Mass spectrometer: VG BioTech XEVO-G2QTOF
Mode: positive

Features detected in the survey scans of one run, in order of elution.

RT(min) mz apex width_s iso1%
3.64 443.167 2.0e2 5 -
3.64 141.090 1.8e2 6 -
3.64 233.155 1.4e2 8 -
3.64 510.181 1.4e2 5 -
3.64 151.075 1.4e2 2 -
3.64 207.065 1.3e2 8 -
3.65 130.965 3.3e2 20 -
3.65 223.127 2.6e2 6 -
3.65 339.112 2.1e2 6 -
3.65 384.222 2.0e2 2 -
3.65 625.281 1.7e2 3 -
3.65 141.958 1.4e2 8 -
3.65 283.162 1.2e2 3 -
3.65 201.164 5.3e2 6 -
3.65 427.169 2.8e2 5 -
3.65 182.984 2.6e2 18 -
3.65 381.227 2.2e2 2 -
3.65 373.129 2.0e2 5 -
3.66 373.068 6.1e2 4 -
3.66 502.189 4.7e2 6 39
3.66 706.272 3.7e2 3 -
3.66 159.043 2.8e2 2 -
3.66 608.288 2.4e2 2 -
3.66 171.022 2.2e2 3 -
3.66 373.137 1.7e2 4 -
3.66 135.116 1.7e2 7 -
3.66 265.110 1.5e2 3 -
3.66 524.196 1.4e2 3 -
3.66 307.127 5.0e2 3 29
3.66 219.173 4.4e2 5 -
3.66 343.083 3.0e2 4 -
3.66 241.144 1.9e2 2 -
3.66 551.203 1.7e2 2 -
3.66 181.118 1.6e2 2 -
3.66 139.037 1.3e2 2 -
3.67 163.038 3.0e2 12 -
3.67 381.128 3.0e2 2 -
3.67 175.059 2.2e2 3 -
3.67 606.264 1.3e2 5 -
3.67 776.215 1.2e2 2 -
3.67 139.043 1.2e2 2 -
3.67 178.056 3.8e2 5 -
3.67 181.085 3.1e2 3 -
3.67 551.184 3.0e2 5 -
3.67 186.955 1.9e2 10 -
3.67 355.108 1.9e2 2 -
3.68 734.318 4.5e2 1 40
3.68 387.214 2.1e2 3 -
3.69 506.171 4.6e2 3 -
3.69 531.196 3.1e2 4 -
3.69 405.128 1.5e2 3 -
3.69 212.117 1.4e2 3 -
3.69 611.313 1.2e2 3 -
3.69 293.103 5.6e2 7 -
3.69 775.213 3.0e2 8 -
3.69 179.107 2.5e2 4 -
3.69 207.067 1.4e2 4 -
3.70 237.184 2.1e2 3 -
3.70 791.200 1.3e2 2 -
3.71 462.238 3.8e2 3 -
3.71 162.055 3.0e2 3 -
3.71 181.126 3.0e2 3 -
3.71 456.124 1.7e2 4 -
3.71 241.139 1.4e2 3 -
3.71 519.198 5.0e2 3 -
3.71 470.090 3.5e2 3 -
3.72 139.074 2.3e2 6 -
3.72 216.123 1.8e2 4 -
3.72 123.117 1.6e2 8 -
3.73 647.222 2.4e2 2 -
3.73 155.104 1.8e2 6 -
3.73 185.080 3.9e2 5 -
3.73 168.067 3.7e2 7 -
3.73 163.147 1.4e2 5 -
3.74 934.261 6.2e2 6 -
3.74 209.115 2.4e2 7 -
3.78 245.137 5.8e2 5 -
3.78 85.028 5.8e2 5 -
3.78 211.134 5.1e2 5 -
3.78 157.049 4.0e2 4 -
3.78 209.119 3.5e2 6 -
3.78 174.080 3.1e2 6 -
3.78 155.107 2.7e2 7 -
3.78 137.094 2.7e2 6 -
3.78 450.105 2.1e2 5 -
3.78 129.090 1.5e2 9 -
3.78 109.028 1.4e2 7 -
3.78 642.283 1.2e2 7 -
3.80 414.165 4.5e2 5 -
3.80 423.153 3.3e2 7 -
3.80 523.194 3.2e2 8 32
3.80 325.110 2.9e2 8 -
3.80 227.162 2.7e2 8 -
3.80 501.091 2.6e2 5 -
3.80 418.171 1.9e2 7 -
3.80 149.094 1.7e2 11 -
3.80 195.101 1.5e2 8 -
3.80 492.216 1.5e2 7 -
3.80 381.227 1.3e2 5 -
3.80 685.256 1.2e2 4 -
3.81 205.087 4.4e2 6 -
3.81 219.175 4.4e2 4 -
3.81 339.107 3.3e2 8 -
3.81 135.118 3.0e2 10 -
3.81 590.271 2.8e2 3 -
3.81 169.124 2.8e2 7 -
3.81 167.107 2.5e2 12 -
3.81 235.098 1.8e2 6 -
3.81 627.301 1.6e2 5 -
3.83 593.291 2.6e2 3 -
3.83 167.103 2.2e2 4 -
3.83 622.283 2.1e2 7 -
3.83 109.101 1.7e2 12 -
3.83 183.102 1.5e2 12 -
3.83 121.101 1.4e2 20 -
3.83 592.300 4.9e2 11 -
3.83 601.228 1.6e2 5 -
3.83 239.130 1.2e2 2 -
3.84 963.289 5.4e2 2 -
3.84 417.178 3.6e2 9 -
3.84 446.183 2.2e2 2 -
3.84 267.162 1.9e2 9 -
3.84 425.274 1.9e2 11 -
3.84 182.988 1.5e2 6 -
3.84 533.257 1.4e2 3 -
3.85 933.276 4.5e2 3 -
3.85 435.161 3.6e2 10 -
3.85 403.114 2.8e2 5 -
3.85 607.269 2.8e2 5 -
3.85 405.132 2.0e2 9 -
3.85 567.230 1.9e2 5 -
3.85 251.127 4.3e2 5 -
3.85 503.187 3.4e2 12 -
3.85 453.263 3.2e2 11 -
3.85 251.166 2.3e2 9 -
3.85 435.251 1.7e2 6 -
3.85 107.085 1.5e2 17 -
3.86 233.118 5.0e2 6 -
3.86 608.277 4.8e2 8 -
3.86 135.115 4.8e2 8 -
3.86 189.126 3.3e2 5 -
3.86 625.380 3.2e2 7 -
3.86 387.199 2.8e2 7 -
3.86 163.111 2.7e2 9 -
3.86 421.120 1.9e2 7 -
3.86 226.149 1.9e2 2 -
3.88 153.127 2.7e2 10 -
3.88 389.209 1.4e2 6 -
3.93 129.054 2.1e2 6 -
3.93 438.139 2.0e2 4 -
3.93 406.207 2.0e2 7 -
3.95 590.279 3.5e2 7 -
3.95 370.240 2.5e2 4 -
3.95 182.982 1.7e2 7 -
3.95 505.203 1.7e2 9 -
3.96 139.075 5.6e2 4 -
3.96 398.181 3.7e2 4 -
3.96 311.236 2.8e2 3 -
3.96 525.214 2.3e2 5 -
3.96 422.177 1.8e2 6 -
3.96 486.235 1.5e2 13 -
3.96 153.091 1.2e2 21 -
3.96 168.068 1.2e2 6 -
3.96 408.290 1.2e2 4 -
3.98 185.080 6.1e2 3 -
3.98 522.211 5.5e2 4 29
3.98 173.132 3.7e2 12 -
3.98 389.217 2.7e2 4 -
3.98 167.072 2.3e2 2 -
3.98 182.079 5.6e2 5 -
3.98 206.082 4.4e2 4 -
3.98 446.187 3.4e2 5 -
3.98 605.375 2.9e2 4 -
3.98 265.108 2.8e2 2 -
3.98 178.058 2.2e2 4 -
3.98 311.126 1.9e2 4 -
3.98 223.134 1.6e2 7 -
3.98 221.152 1.3e2 8 -
3.99 344.152 3.7e2 4 -
3.99 489.283 2.6e2 4 -
3.99 195.066 2.2e2 6 -
3.99 505.277 1.8e2 3 -
3.99 163.039 1.8e2 6 -
3.99 684.257 1.6e2 3 -
3.99 141.091 1.5e2 3 -
3.99 533.263 1.5e2 4 -
3.99 164.073 1.4e2 2 -
3.99 186.954 1.3e2 5 -
4.00 597.228 2.7e2 2 -
4.00 471.276 2.6e2 8 -
4.00 187.098 2.4e2 3 -
4.00 285.183 2.3e2 6 -
4.00 549.260 2.1e2 8 -
4.00 125.096 1.6e2 7 -
4.01 435.167 3.6e2 11 -
4.01 579.233 1.7e2 5 -
4.02 169.978 1.6e2 6 -
4.02 167.109 1.4e2 13 -
4.02 369.123 1.3e2 7 -
4.05 467.247 4.2e2 4 -
4.05 583.215 2.4e2 9 -
4.05 147.043 1.4e2 7 -
4.06 182.190 4.6e2 9 -
4.06 609.298 4.2e2 7 -
4.06 467.239 3.8e2 9 -
4.06 304.056 2.3e2 8 -
4.06 590.273 1.5e2 7 -
4.06 85.029 1.3e2 7 -
4.06 468.229 1.2e2 6 -
4.07 133.102 3.0e2 23 -
4.07 541.204 2.8e2 13 -
4.07 137.098 2.3e2 7 -
4.07 304.049 2.2e2 7 -
4.07 186.956 1.8e2 7 -
4.07 167.075 1.5e2 11 -
4.08 933.509 3.5e2 3 -
4.08 491.300 3.4e2 6 -
4.08 211.131 3.3e2 8 -
4.08 195.063 2.7e2 11 -
4.08 149.131 1.3e2 5 -
4.10 427.174 5.7e2 4 -
4.10 434.274 4.9e2 5 -
4.10 253.144 4.2e2 5 -
4.10 429.337 4.2e2 4 -
4.10 147.116 3.2e2 8 -
4.10 783.407 3.0e2 4 -
4.10 235.136 2.6e2 5 -
4.10 325.111 2.6e2 7 -
4.10 189.126 2.5e2 5 -
4.10 123.117 2.5e2 6 -
4.10 207.062 2.1e2 12 -
4.12 133.098 4.0e2 6 -
4.12 289.160 1.9e2 5 -
4.12 398.179 1.8e2 4 -
4.12 621.353 1.5e2 8 -
4.12 209.115 1.3e2 4 -
4.13 251.127 4.8e2 8 -
4.13 233.118 3.7e2 5 -
4.13 205.121 2.6e2 7 -
4.13 417.154 2.4e2 10 -
4.13 179.105 1.7e2 8 -
4.13 469.249 1.6e2 11 -
4.13 191.109 1.4e2 7 -
4.13 182.982 1.3e2 6 -
4.14 624.271 5.6e2 7 -
4.14 469.259 4.2e2 7 -
4.14 487.269 3.6e2 4 -
4.14 419.194 1.8e2 7 -
4.14 171.990 1.5e2 8 -
4.16 193.160 6.1e2 12 -
4.16 249.112 2.8e2 7 -
4.16 178.057 1.9e2 6 -
4.16 431.195 1.7e2 5 -
4.16 186.954 1.5e2 15 -
4.16 523.339 1.4e2 6 -
4.19 504.253 6.1e2 6 -
4.19 588.249 1.6e2 8 -
4.22 413.182 2.1e2 8 -
4.22 522.213 2.0e2 10 -
4.24 459.312 5.3e2 11 -
4.24 425.302 2.4e2 7 -
4.24 217.156 2.1e2 9 -
4.24 109.100 1.3e2 16 -
4.26 211.169 3.4e2 11 -
4.26 473.200 3.2e2 11 -
4.28 565.206 5.0e2 11 -
4.28 437.275 4.0e2 6 -
4.28 372.201 3.4e2 7 -
4.28 109.103 2.6e2 9 -
4.28 299.238 2.1e2 6 -
4.28 314.143 1.9e2 9 -
4.28 567.213 1.9e2 9 -
4.28 237.184 1.8e2 7 -
4.28 121.064 1.5e2 11 -
4.32 239.166 1.5e2 9 -
4.33 267.176 5.8e2 7 -
4.33 485.255 5.3e2 8 21
4.33 607.287 3.0e2 11 -
4.33 858.378 3.0e2 8 -
4.33 596.166 2.7e2 5 -
4.33 471.266 2.4e2 13 -
4.33 149.098 1.9e2 9 -
4.33 612.311 1.9e2 8 -
4.33 465.105 1.4e2 8 -
4.34 401.158 4.3e2 3 -
4.34 435.252 4.2e2 7 -
4.34 585.220 3.6e2 8 -
4.34 197.114 2.6e2 12 -
4.34 219.172 2.6e2 14 -
4.34 179.143 2.5e2 4 -
4.34 641.287 2.3e2 7 -
4.34 201.165 2.2e2 8 -
4.34 623.266 1.5e2 9 -
4.34 601.230 1.5e2 5 -
4.35 563.204 5.3e2 5 -
4.35 469.255 3.9e2 5 -
4.35 192.143 3.8e2 14 -
4.35 576.275 2.6e2 12 -
4.35 471.275 2.6e2 8 -
4.35 135.118 1.7e2 15 -
4.35 421.274 1.5e2 7 -
4.35 159.115 1.2e2 8 -
4.37 314.138 6.2e2 6 -
4.37 409.161 5.5e2 8 -
4.37 283.177 2.2e2 5 -
4.37 451.242 1.9e2 9 -
4.37 560.275 1.9e2 7 -
4.37 255.160 1.8e2 7 -
4.37 464.209 1.6e2 5 -
4.37 167.143 1.4e2 11 -
4.37 221.155 1.2e2 11 -
4.38 585.239 5.9e2 8 -
4.38 416.261 4.8e2 9 -
4.38 173.132 3.5e2 10 -
4.38 567.221 3.4e2 8 -
4.38 1005.482 2.9e2 5 -
4.38 187.059 2.8e2 5 -
4.38 585.347 2.4e2 2 -
4.38 964.275 2.1e2 4 -
4.38 217.160 1.9e2 6 -
4.38 987.508 1.6e2 5 -
4.38 182.982 1.5e2 9 -
4.39 213.183 5.9e2 7 20
4.39 199.058 4.2e2 7 -
4.39 195.064 4.2e2 14 -
4.39 595.158 3.5e2 4 -
4.39 405.122 2.9e2 2 -
4.39 484.248 2.7e2 4 -
4.39 195.174 2.1e2 4 -
4.39 465.220 2.1e2 8 -
4.39 457.208 1.9e2 6 -
4.39 526.192 1.7e2 5 -
4.39 187.096 1.4e2 3 -
4.39 223.132 1.4e2 9 -
4.39 417.269 1.2e2 7 -
4.40 285.188 4.9e2 7 -
4.40 1038.511 3.7e2 2 -
4.40 130.966 2.8e2 6 -
4.40 753.313 2.8e2 7 -
4.40 325.114 2.2e2 11 -
4.40 987.449 2.2e2 5 -
4.40 456.281 2.1e2 7 -
4.40 448.224 1.2e2 7 -
4.40 303.048 1.2e2 10 -
4.41 207.065 3.2e2 22 -
4.41 377.164 2.7e2 5 -
4.41 633.329 2.6e2 5 -
4.41 269.189 2.1e2 8 -
4.41 145.103 2.0e2 5 -
4.41 215.141 1.9e2 7 -
4.41 221.150 1.6e2 6 -
4.42 251.128 4.6e2 10 -
4.42 738.356 3.8e2 5 -
4.42 181.122 2.3e2 9 -
4.42 485.237 2.1e2 27 -
4.42 141.091 1.7e2 18 -
4.42 153.128 1.7e2 33 -
4.46 225.148 5.9e2 8 -
4.46 409.166 5.6e2 7 21
4.46 934.283 5.4e2 8 -
4.46 604.257 4.4e2 6 -
4.46 163.147 3.0e2 6 -
4.46 233.113 3.0e2 4 -
4.46 372.204 2.5e2 6 -
4.46 625.298 2.2e2 6 -
4.46 469.142 2.1e2 4 -
4.46 1169.402 2.0e2 6 -
4.46 169.977 1.7e2 23 -
4.46 429.181 1.7e2 10 -
4.47 207.138 5.1e2 8 -
4.47 173.130 3.4e2 8 -
4.47 235.169 2.5e2 10 -
4.47 476.251 1.7e2 6 -
4.47 161.131 1.7e2 9 -
4.47 550.227 1.6e2 10 -
4.47 109.101 1.4e2 8 -
4.48 584.217 2.6e2 8 -
4.48 677.335 1.4e2 5 -
4.49 137.095 5.0e2 5 -
4.49 457.293 4.3e2 8 -
4.49 449.110 3.1e2 8 -
4.49 110.020 2.2e2 10 -
4.50 233.119 2.2e2 9 -
4.50 416.273 2.0e2 3 -
4.50 128.948 1.7e2 5 -
4.50 453.272 1.2e2 6 -
4.51 119.085 5.5e2 4 -
4.51 622.272 4.2e2 21 -
4.51 563.201 3.5e2 5 -
4.51 189.125 1.7e2 6 -
4.53 147.117 3.0e2 34 -
4.53 201.162 2.3e2 5 -
4.53 595.317 2.2e2 4 -
4.53 317.215 2.1e2 7 -
4.53 735.311 1.6e2 10 -
4.55 738.349 6.1e2 11 -
4.55 810.339 4.9e2 8 34
4.59 439.201 4.0e2 8 -
4.59 283.168 3.3e2 17 -
4.59 185.078 2.3e2 14 -
